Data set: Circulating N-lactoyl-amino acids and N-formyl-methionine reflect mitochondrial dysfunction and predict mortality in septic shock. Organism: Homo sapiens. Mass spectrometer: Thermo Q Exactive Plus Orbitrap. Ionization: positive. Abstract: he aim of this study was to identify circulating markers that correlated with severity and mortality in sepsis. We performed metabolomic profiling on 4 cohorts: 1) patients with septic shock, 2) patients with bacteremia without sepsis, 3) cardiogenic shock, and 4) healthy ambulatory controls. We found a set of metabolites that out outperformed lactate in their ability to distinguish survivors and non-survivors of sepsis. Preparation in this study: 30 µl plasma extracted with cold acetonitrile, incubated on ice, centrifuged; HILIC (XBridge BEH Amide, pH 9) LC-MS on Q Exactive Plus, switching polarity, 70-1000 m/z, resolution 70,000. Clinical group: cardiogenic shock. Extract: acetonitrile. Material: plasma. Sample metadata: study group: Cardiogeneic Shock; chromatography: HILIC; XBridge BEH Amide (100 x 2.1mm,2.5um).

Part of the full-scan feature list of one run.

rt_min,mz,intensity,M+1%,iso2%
1.88,877.687,7.2e4,-,-
1.88,119.075,6.2e4,-,-
1.88,129.139,5.0e4,-,-
1.90,416.285,9.4e5,21,-
1.90,460.311,5.4e5,-,-
1.90,581.239,4.9e5,-,-
1.90,504.337,3.5e5,36,-
1.90,388.280,3.0e5,-,-
1.90,567.367,1.2e5,-,-
1.90,241.154,1.1e5,-,-
1.90,336.226,9.3e4,-,-
1.90,227.175,8.4e4,-,-
1.90,300.216,7.5e4,-,-
1.90,187.144,7.5e4,-,-
1.90,318.196,7.3e4,-,-
1.90,659.290,6.6e4,-,-
1.90,373.233,6.2e4,-,-
1.90,382.200,5.6e4,-,-
1.90,313.153,5.3e4,-,-
1.92,409.183,7.0e5,19,8
1.92,453.209,5.7e5,20,-
1.92,437.236,5.4e5,-,-
1.92,240.180,4.2e5,15,-
1.92,497.236,4.1e5,-,-
1.92,133.086,3.6e5,-,-
1.92,321.131,2.3e5,-,-
1.92,289.248,1.3e5,-,-
1.92,569.314,1.1e5,-,-
1.92,503.308,9.9e4,-,-
1.92,92.037,8.8e4,-,-
1.92,97.062,8.5e4,-,-
1.92,86.055,6.4e4,-,-
1.92,429.280,4.8e4,-,-
1.94,372.259,1.1e6,19,-
1.94,328.233,9.3e5,18,-
1.94,415.254,6.7e5,18,-
1.94,393.209,5.8e5,19,-
1.94,365.157,5.1e5,21,-
1.94,481.262,3.3e5,28,-
1.94,173.071,3.2e5,-,-
1.94,476.271,2.0e5,-,-
1.94,177.112,1.8e5,-,-
1.94,213.121,1.2e5,-,-
1.94,629.314,9.4e4,-,-
1.94,205.086,8.4e4,-,-
1.94,174.079,8.3e4,-,-
1.94,197.001,7.3e4,-,-
1.96,335.222,7.3e5,-,-
1.96,284.207,6.4e5,14,-
1.96,372.231,3.1e5,-,-
1.96,535.299,1.6e5,-,-
1.96,191.081,1.3e5,-,-
1.96,327.210,1.2e5,-,-
1.96,148.039,1.1e5,-,-
1.96,277.105,1.0e5,-,-
1.96,72.488,7.8e4,-,-
1.96,296.135,7.2e4,-,-
1.98,478.312,1.2e6,16,-
1.98,118.086,1.0e6,9,-
1.98,126.091,7.6e5,11,-
1.98,89.060,5.4e5,-,-
1.98,653.414,5.3e5,-,-
1.98,541.261,3.0e5,28,-
1.98,494.288,2.9e5,-,-
1.98,388.233,2.8e5,-,-
1.98,212.149,2.8e5,-,-
1.98,435.288,2.1e5,-,-
1.98,525.288,2.1e5,-,-
1.98,217.104,1.9e5,-,-
1.98,261.131,1.9e5,-,-
1.98,585.288,1.8e5,-,-
1.98,432.256,1.7e5,-,-
1.98,89.058,1.6e5,-,-
1.98,158.060,1.6e5,-,-
1.98,461.315,1.3e5,-,-
1.98,498.239,1.2e5,-,-
1.98,876.799,1.2e5,-,-
1.98,848.768,1.0e5,-,-
1.98,358.238,9.7e4,-,-
1.98,206.139,9.1e4,-,-
1.98,186.125,8.7e4,-,-
1.98,611.392,8.0e4,-,-
1.98,385.254,6.9e4,-,-
1.98,502.310,6.5e4,-,-
1.98,184.170,6.4e4,-,-
1.98,417.319,6.0e4,-,-
1.98,227.183,5.8e4,-,-
2.00,349.183,4.8e5,-,-
2.00,305.157,2.9e5,-,-
2.00,143.118,2.1e5,-,-
2.00,230.186,2.0e5,-,-
2.00,522.287,1.9e5,-,-
2.00,379.750,1.9e5,-,-
2.00,81.045,1.5e5,-,-
2.00,147.055,1.0e5,-,-
2.00,902.815,9.4e4,66,-
2.00,165.066,9.0e4,-,-
2.00,108.068,6.7e4,-,-
2.00,78.173,4.6e4,-,-
2.00,258.218,4.6e4,-,-
2.02,151.096,1.0e6,9,-
2.02,243.181,3.5e5,16,-
2.02,459.279,2.8e5,30,-
2.02,173.078,1.6e5,-,-
2.02,196.154,1.4e5,-,-
2.02,99.055,1.4e5,-,-
2.02,658.286,1.3e5,-,-
2.02,592.389,1.0e5,-,-
2.02,329.206,9.7e4,-,-
2.02,118.068,6.8e4,-,-
2.02,85.040,5.8e4,-,-
2.02,352.259,5.2e4,-,-
2.04,212.118,7.1e5,-,-
2.04,125.107,2.9e5,-,-
2.04,168.123,2.7e5,-,-
2.04,476.278,1.1e5,-,-
2.04,79.021,1.1e5,-,-
2.04,877.803,7.6e4,-,-
2.04,772.584,7.1e4,-,-
2.04,628.537,6.8e4,-,-
2.04,904.830,6.3e4,-,-
2.04,383.374,5.5e4,-,-
2.06,174.112,8.2e4,-,-
2.06,741.466,7.6e4,-,-
2.06,302.244,7.5e4,-,-
2.06,199.108,4.5e4,-,-
2.08,207.110,2.3e5,-,-
2.08,185.137,8.4e4,-,-
2.08,800.672,6.9e4,-,-
2.08,887.562,6.7e4,-,-
2.08,250.093,6.5e4,-,-
2.08,129.052,5.4e4,-,-
2.10,244.191,3.9e5,20,-
2.10,163.086,3.6e5,-,-
2.10,348.722,2.5e5,-,-
2.10,904.590,2.0e5,52,40
2.10,203.093,9.7e4,-,-
2.10,122.096,5.8e4,-,-
2.10,622.227,5.8e4,-,-
2.10,876.560,5.7e4,-,-
2.12,307.201,7.7e5,20,-
2.12,379.249,5.9e5,-,-
2.12,335.724,2.7e5,-,-
2.12,365.254,1.6e5,-,-
2.12,333.144,1.5e5,-,-
2.12,520.293,6.9e4,-,-
2.12,173.128,6.5e4,-,-
2.12,872.770,6.4e4,-,-
2.12,784.488,6.2e4,-,-
2.12,411.330,4.2e4,-,-
2.14,566.364,5.9e5,-,-
2.14,696.437,5.6e5,-,-
2.14,226.180,3.8e5,-,-
2.14,326.709,3.5e5,-,-
2.14,740.463,1.9e5,-,-
2.14,124.897,8.4e4,-,-
2.14,327.008,7.6e4,-,-
2.14,126.895,7.5e4,-,-
2.14,116.107,6.8e4,-,-
2.14,172.097,5.0e4,-,-
2.14,172.152,4.7e4,-,-
2.14,266.173,3.8e4,-,-
2.16,357.235,8.8e5,35,-
2.16,104.071,4.0e5,-,-
2.16,153.071,9.5e4,-,-
2.16,314.147,7.4e4,-,-
2.16,412.306,7.0e4,-,-
2.16,329.005,6.9e4,-,-
2.16,300.142,6.7e4,-,-
2.16,243.134,6.1e4,-,-
2.16,848.769,5.6e4,-,-
2.16,466.329,5.0e4,-,-
2.16,85.028,4.9e4,-,-
2.16,152.071,4.8e4,-,-
2.16,284.116,4.6e4,-,-
2.16,473.194,4.2e4,-,-
2.16,200.005,4.2e4,-,-
2.18,592.469,5.8e4,-,-
2.20,502.330,5.3e4,-,-
2.20,536.371,5.1e4,-,-
2.20,573.375,3.9e4,-,-
2.20,141.066,3.8e4,-,-
2.22,354.127,1.1e6,23,-
2.22,197.084,5.9e5,13,33
2.22,130.159,4.8e5,13,-
2.22,195.113,1.2e5,-,-
2.22,349.224,9.3e4,-,-
2.22,167.074,8.4e4,-,-
2.24,118.086,6.3e5,-,-
2.24,401.262,2.5e5,68,-
2.24,100.112,1.6e5,-,-
2.24,164.074,1.1e5,-,-
2.24,154.063,1.0e5,-,-
2.24,370.735,1.0e5,-,-
2.24,123.092,8.8e4,-,-
2.24,366.264,7.7e4,-,-
2.24,345.283,7.5e4,-,-
2.24,423.776,5.8e4,-,-
2.24,194.104,5.7e4,-,-
2.24,128.107,5.0e4,-,-
